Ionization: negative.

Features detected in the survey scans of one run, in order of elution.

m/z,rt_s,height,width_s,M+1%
668.103,114,1.6e1,3,-
156.896,114,7.1e0,2,-
616.097,114,5.1e0,5,-
719.220,115,2.0e1,4,46
1059.325,115,1.7e1,3,-
100.044,116,8.1e0,5,-
1243.445,116,6.1e0,4,-
911.270,117,5.4e1,3,-
1241.388,117,5.3e1,6,-
178.055,117,4.7e1,5,-
897.299,117,1.4e1,4,-
134.993,117,8.1e0,6,-
130.091,118,3.2e1,3,-
186.025,118,1.6e1,3,-
103.925,118,1.2e1,10,-
540.068,118,8.5e0,4,-
206.972,118,7.1e0,4,-
183.017,119,1.3e1,9,-
217.865,119,5.7e0,8,-
137.014,120,4.7e1,17,-
452.059,120,1.9e1,6,-
1386.459,120,8.1e0,3,-
1160.350,121,2.1e1,5,-
665.082,121,1.7e1,4,-
669.197,121,8.1e0,5,-
1232.879,121,5.1e0,5,-
943.285,121,5.1e0,4,-
425.053,122,3.7e1,3,-
476.017,122,3.7e1,4,-
542.107,122,3.5e1,2,-
178.059,122,1.6e1,5,-
278.029,122,1.6e1,4,-
1007.818,122,1.2e1,5,-
1387.431,122,5.1e0,5,-
1314.418,122,2.4e1,5,-
1160.866,122,2.0e1,2,-
1313.403,122,1.6e1,4,-
145.934,122,1.1e1,5,-
926.788,122,1.0e1,4,-
113.029,123,1.4e1,4,-
765.234,124,3.9e1,4,-
1466.969,124,1.8e1,6,-
1467.453,124,1.2e1,4,-
161.048,124,3.5e1,12,-
1466.939,124,2.3e1,6,-
306.079,124,2.1e1,3,-
1161.839,124,5.1e0,5,-
1079.833,125,1.8e1,7,-
1079.329,125,3.3e1,8,-
1620.489,126,1.6e1,4,-
183.019,126,1.4e1,9,-
1773.077,126,1.1e1,5,-
174.882,126,5.1e0,4,-
137.012,126,5.1e1,48,-
1324.449,126,2.2e1,4,-
102.953,126,2.0e1,7,-
152.905,127,1.3e1,3,-
661.204,127,1.2e1,7,-
1772.539,127,7.0e0,6,-
559.199,127,6.6e1,3,-
1417.473,127,1.1e1,6,-
1111.370,127,1.0e1,4,-
146.894,127,5.1e0,4,-
156.899,128,5.1e0,5,-
809.253,129,1.8e1,7,-
778.207,129,5.1e0,5,-
160.893,130,8.1e0,7,-
779.243,130,3.1e1,3,-
161.051,131,2.9e1,12,-
113.029,131,1.5e1,7,-
103.924,131,1.3e1,9,-
402.002,132,1.0e1,4,-
521.185,132,2.8e1,2,-
147.069,133,5.3e1,2,-
101.024,133,9.1e0,4,-
567.087,133,6.1e0,4,-
429.948,133,5.1e0,5,-
397.064,133,7.1e0,6,-
950.331,133,7.1e0,3,-
116.931,135,2.1e1,27,-
1167.367,135,9.1e0,6,-
183.023,135,1.9e1,4,-
422.024,135,1.8e1,5,-
1474.001,135,6.1e0,4,-
1168.330,136,9.1e0,4,-
173.872,136,6.1e0,4,-
698.063,136,8.1e0,3,-
414.018,137,7.3e0,3,-
1255.400,138,1.7e1,7,-
697.046,138,1.6e1,5,-
118.994,138,8.1e0,9,-
446.017,138,4.2e1,5,-
161.048,138,2.6e1,9,-
301.100,139,3.7e1,3,-
325.113,139,3.1e1,3,-
560.083,139,1.3e1,3,-
101.029,139,1.0e1,5,-
124.021,139,6.4e0,4,-
673.230,139,8.6e0,7,-
112.987,139,5.1e0,3,-
559.087,140,7.1e0,4,-
190.929,140,5.1e0,4,-
447.029,141,1.2e1,4,-
137.014,141,5.3e1,18,-
284.131,141,2.5e1,4,-
422.038,142,1.9e1,4,-
117.936,142,6.1e0,6,-
301.096,143,2.3e1,3,-
102.952,143,2.0e1,10,-
162.988,143,1.3e1,6,-
568.066,143,7.1e0,5,-
612.144,144,9.9e0,5,-
206.979,144,9.6e0,4,-
611.152,144,2.4e1,4,-
119.055,144,2.3e1,3,-
103.926,144,7.1e0,3,-
163.044,145,6.1e1,3,-
279.997,145,2.0e1,4,-
341.098,145,1.9e1,6,-
180.075,145,1.8e1,4,-
368.073,145,6.1e0,4,-
147.048,146,2.4e1,3,-
178.978,146,5.5e0,5,-
385.124,146,2.3e1,3,-
304.080,148,3.5e1,2,-
161.048,148,2.7e1,3,-
113.029,148,1.8e1,4,-
101.031,148,1.2e1,3,-
641.145,148,8.1e0,5,-
162.990,149,8.8e0,3,-
145.941,150,5.1e0,6,-
385.124,151,2.2e1,5,-
102.953,151,1.8e1,4,-
174.892,151,6.1e0,4,-
206.978,151,1.4e1,5,-
134.993,151,1.3e1,3,-
103.921,151,1.2e1,3,-
611.155,152,1.9e1,3,-
103.061,153,1.2e1,2,-
536.114,153,8.1e0,5,-
218.875,153,5.1e0,4,-
341.094,154,3.8e1,2,-
556.924,155,5.2e1,3,-
963.952,155,5.0e1,2,-
854.020,155,3.5e1,3,-
881.973,155,2.8e1,5,-
735.115,155,2.3e1,4,-
168.896,155,2.2e1,2,-
226.880,155,1.8e1,4,-
290.993,155,6.4e1,3,-
164.024,155,6.4e1,3,-
829.075,155,5.0e1,4,-
458.953,155,4.8e1,4,-
461.044,155,3.9e1,4,-
345.917,155,3.8e1,4,-
438.021,155,3.1e1,3,-
243.987,155,2.2e1,2,-
411.916,155,1.5e1,4,-
507.947,155,1.1e1,5,-
460.946,155,7.8e0,5,-
115.923,155,6.1e0,5,-
358.033,156,3.1e1,5,-
554.931,156,1.9e1,4,-
152.899,156,3.6e1,6,-
495.049,156,2.1e1,3,-
509.060,156,1.7e1,3,-
184.873,156,1.2e1,3,-
461.960,157,2.7e1,3,-
643.134,158,1.0e1,7,-
114.060,159,4.1e1,3,-
156.070,159,2.5e1,3,-
530.928,160,1.4e1,3,-
113.029,160,5.0e0,6,-
376.053,160,5.5e1,3,-
153.023,160,4.1e1,4,-
589.054,160,4.0e1,3,-
368.998,160,3.7e1,3,-
392.017,160,3.5e1,4,-
183.021,160,1.7e1,14,-
1001.175,160,1.1e1,2,-
403.057,161,2.8e1,5,-
109.031,161,1.3e1,3,-
101.024,161,9.2e0,4,-
175.067,162,8.1e0,3,-
833.306,162,3.8e1,3,-
102.953,162,1.6e1,7,-
206.976,163,6.3e0,6,-
174.886,163,7.1e0,2,-
178.983,163,7.0e0,4,-
728.209,164,1.5e1,4,-
173.878,164,1.0e1,4,-
383.094,164,6.1e0,4,-
115.926,165,5.1e0,4,-
514.222,165,2.3e1,5,-
338.095,165,1.7e1,4,-
138.059,166,6.0e1,4,-
101.945,166,6.1e0,5,-
218.871,166,6.1e0,4,-
160.044,167,1.6e1,4,-
162.986,167,1.5e1,4,-
568.065,167,8.1e0,5,-
339.126,168,6.5e1,2,-
103.923,168,9.1e0,7,-
115.924,168,5.1e0,4,-
116.930,169,2.6e1,6,-
173.882,169,6.1e0,6,-
118.998,169,5.2e0,3,-
578.109,170,1.0e1,4,-
306.085,170,7.1e0,4,-
134.998,171,8.6e0,5,-
197.052,172,6.3e1,3,-
359.104,172,4.9e1,3,-
151.044,172,1.6e1,2,-
843.392,172,9.1e0,3,-
161.051,172,8.2e0,7,-
444.019,173,7.1e0,3,-
299.080,173,2.9e1,2,-
578.007,173,1.5e1,5,-
117.936,173,5.8e0,5,-
677.113,174,1.3e1,3,-
675.099,174,3.6e1,5,-
385.125,175,3.7e1,4,-
103.926,176,1.0e1,5,-
533.165,176,1.5e1,4,-
173.880,176,8.1e0,4,-
463.052,177,5.1e1,3,-
570.085,177,2.2e1,2,-
206.976,177,1.4e1,4,-
102.952,178,1.9e1,7,-
118.999,178,6.1e0,7,-
183.017,178,1.6e1,7,-
619.290,178,1.5e1,3,-
1013.246,178,1.5e1,3,-
643.138,178,5.1e0,4,-
386.057,179,1.1e1,5,-
178.854,179,5.1e0,6,-
137.013,181,5.6e1,42,-
1155.451,181,5.1e0,4,-
322.101,181,3.6e1,2,-
422.033,181,2.2e1,7,-
611.136,182,7.1e0,4,-
517.166,182,3.3e1,3,-
101.949,182,6.1e0,6,-
102.956,184,1.9e1,2,-
405.151,184,1.4e1,3,-
152.908,184,1.1e1,4,-
160.897,184,6.1e0,5,-
565.054,186,8.3e0,8,-
118.996,186,8.1e0,3,-
174.883,186,5.4e0,5,-
373.081,187,8.1e0,3,-
117.929,187,5.1e0,5,-
146.940,188,8.9e0,8,-
406.042,189,1.9e1,9,-
152.899,189,1.6e1,4,-
377.054,190,3.1e1,3,-
101.026,190,1.2e1,3,-
145.932,190,6.1e0,3,-
611.162,190,1.1e1,6,-
196.897,190,5.1e0,5,-
1473.531,192,2.8e1,4,-
162.987,192,9.1e0,6,-
675.083,192,7.1e0,5,-
109.031,192,9.1e0,2,-
152.016,193,2.2e1,3,-
523.187,193,8.5e0,4,-
475.988,193,8.1e0,5,-
117.058,193,3.9e1,2,-
484.151,193,2.8e1,3,-
498.141,193,1.8e1,3,-
191.040,193,1.8e1,2,-
183.016,193,1.4e1,3,-
103.927,193,1.0e1,8,-
261.006,194,8.1e0,4,-
135.048,194,3.9e1,3,-
645.125,195,8.1e0,4,-
429.152,196,4.1e1,5,-
306.089,196,1.0e1,6,-
528.073,196,2.9e1,2,-
483.062,196,2.3e1,3,43
285.024,197,6.3e1,3,-
784.164,197,5.5e1,7,-
115.925,197,1.0e1,4,-
103.922,198,1.2e1,8,-
713.236,198,4.4e1,3,56
766.158,198,4.3e1,3,-
101.946,198,7.7e0,4,-
785.165,199,2.3e1,6,-
183.023,199,1.7e1,4,-
190.934,199,9.1e0,5,-
470.047,199,2.4e1,4,-
1297.425,200,6.1e0,3,-
146.943,200,1.5e1,9,-
162.899,200,8.1e0,3,-
173.875,200,7.1e0,4,-
422.050,201,1.5e1,4,-
771.207,202,2.1e1,3,-
642.996,203,6.4e1,3,-
1092.066,204,6.6e1,3,-
972.175,204,6.4e1,3,-
979.114,204,3.7e1,3,-
1414.182,204,2.8e1,3,-
306.997,204,1.7e1,2,-
823.180,204,1.5e1,4,-
935.089,204,5.6e1,4,40
205.049,204,5.1e1,3,-
1412.191,204,3.9e1,4,-
346.825,204,2.9e1,3,-
194.931,204,2.6e1,3,-
115.926,204,1.1e1,7,-
609.118,205,6.6e1,3,-
813.146,205,6.3e1,3,-
275.000,205,6.2e1,4,-
1046.009,205,4.7e1,2,-
911.118,205,3.8e1,4,-
389.090,205,3.7e1,4,-
451.857,205,1.3e1,3,-
721.018,205,4.8e1,5,-
868.095,205,4.7e1,3,-
116.931,205,4.1e1,4,-
953.034,205,3.8e1,4,-
703.082,205,3.7e1,4,-
847.145,205,3.4e1,3,-
152.898,205,3.1e1,5,-
1395.110,205,3.0e1,2,-
420.027,205,2.3e1,4,-
448.280,206,5.3e1,4,-
499.984,206,4.5e1,6,-
489.036,206,3.9e1,4,-
517.034,206,3.7e1,4,-
541.991,206,3.6e1,4,-
517.996,207,6.2e1,3,-
152.901,207,2.9e1,5,-
502.992,207,1.9e1,6,-
531.030,207,1.9e1,4,-
769.204,207,3.6e1,3,-
224.065,208,2.9e1,4,-
452.052,209,4.4e1,3,-
162.984,209,7.3e0,7,-
178.980,210,8.1e0,5,-
160.045,210,5.1e1,3,-
400.009,210,2.4e1,3,-
785.179,210,1.6e1,3,-
669.185,210,7.1e0,4,-
975.384,211,3.0e1,4,-
487.014,212,1.8e1,5,-
152.912,212,1.1e1,6,-
429.145,212,6.3e1,3,-
102.950,212,2.0e1,10,-
193.057,212,1.6e1,5,-
144.051,212,1.4e1,2,-
138.061,213,1.1e1,2,-
178.854,213,5.3e0,4,-
642.163,214,1.7e1,3,-
784.155,214,3.9e1,11,-
408.139,214,2.7e1,3,-
378.064,214,1.2e1,4,-
162.900,214,1.0e1,6,-
206.979,215,1.4e1,10,-
486.168,215,5.1e0,4,-
496.069,216,3.9e1,4,-
1376.495,216,1.5e1,6,113
551.185,216,1.3e1,4,-
1376.953,216,1.4e1,4,-
135.051,217,1.3e1,3,-
134.995,217,8.1e0,7,-
1133.325,218,2.7e1,2,-
909.349,218,9.1e0,4,-
452.066,218,9.1e0,5,-
545.981,218,8.2e0,4,-
263.867,218,7.1e0,5,-
100.933,218,6.1e0,5,-
315.040,218,3.3e1,2,-
909.282,218,1.4e1,5,-
134.991,219,1.2e1,4,-
310.108,219,6.1e0,3,-
178.983,220,1.5e1,6,-
183.022,220,1.5e1,4,-
493.094,220,1.4e1,5,-
299.084,221,6.2e1,2,-
781.229,221,9.1e0,3,-
247.066,222,3.6e1,2,-
523.201,222,8.8e0,5,-
162.988,222,1.1e1,6,-
457.116,222,9.5e0,3,-
179.056,222,5.1e0,8,-
449.059,223,3.1e1,3,-
510.091,223,2.8e1,4,-
183.017,223,1.7e1,5,-
103.926,223,1.3e1,5,-
784.168,223,2.9e1,6,-
622.199,223,1.2e1,4,-
351.130,224,6.1e1,3,-
802.216,225,5.4e1,4,-
870.147,225,3.5e1,2,-
206.981,225,1.3e1,5,-
100.933,225,7.1e0,6,-
795.136,225,1.7e1,4,-
834.141,225,1.7e1,4,-
836.148,225,1.4e1,4,-
